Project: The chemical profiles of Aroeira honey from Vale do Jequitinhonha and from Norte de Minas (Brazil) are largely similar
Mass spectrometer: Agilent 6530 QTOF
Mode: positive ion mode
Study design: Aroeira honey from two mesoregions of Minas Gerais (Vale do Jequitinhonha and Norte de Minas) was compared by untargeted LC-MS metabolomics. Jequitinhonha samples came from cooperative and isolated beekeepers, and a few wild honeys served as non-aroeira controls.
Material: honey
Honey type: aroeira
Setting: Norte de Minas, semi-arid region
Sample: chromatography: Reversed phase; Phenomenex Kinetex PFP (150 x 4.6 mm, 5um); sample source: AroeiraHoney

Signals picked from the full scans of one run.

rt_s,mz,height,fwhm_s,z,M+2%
695,459.123,2.5e3,4,-,-
695,157.118,2.4e3,5,-,-
695,609.259,2.2e3,4,-,-
695,453.112,1.8e3,5,-,-
695,213.076,1.8e3,4,-,-
695,279.086,1.5e3,5,-,-
695,194.069,1.5e3,6,-,-
695,611.257,1.5e3,2,-,-
695,441.293,1.4e3,36,-,-
695,289.092,1.1e3,5,-,-
695,223.090,1.0e3,6,-,-
696,240.134,2.5e3,7,-,-
696,252.103,2.2e3,8,-,-
696,308.086,2.1e3,8,-,-
696,505.205,1.6e3,6,-,-
696,109.061,1.5e3,5,-,-
696,253.140,1.3e3,3,-,-
696,439.155,1.3e3,4,-,-
696,307.106,1.1e3,6,-,-
696,251.121,1.1e3,9,-,-
696,236.160,3.8e3,5,-,-
696,153.086,2.3e3,6,-,-
696,150.124,1.6e3,2,-,-
696,198.122,1.6e3,19,-,-
696,503.181,1.4e3,7,-,-
696,231.046,1.4e3,6,-,-
696,237.164,1.2e3,4,-,-
696,207.134,1.2e3,4,-,-
696,419.156,1.1e3,6,-,-
697,241.116,4.7e3,5,-,-
697,137.055,2.4e3,6,-,-
697,330.119,2.2e3,4,-,-
697,361.111,2.1e3,4,-,-
697,271.110,1.8e3,19,-,-
697,218.149,1.5e3,5,-,-
697,152.011,1.2e3,9,-,-
697,641.333,2.2e3,4,-,-
697,478.166,2.0e3,6,1,-
697,186.143,1.4e3,11,-,-
697,321.120,1.3e3,8,-,-
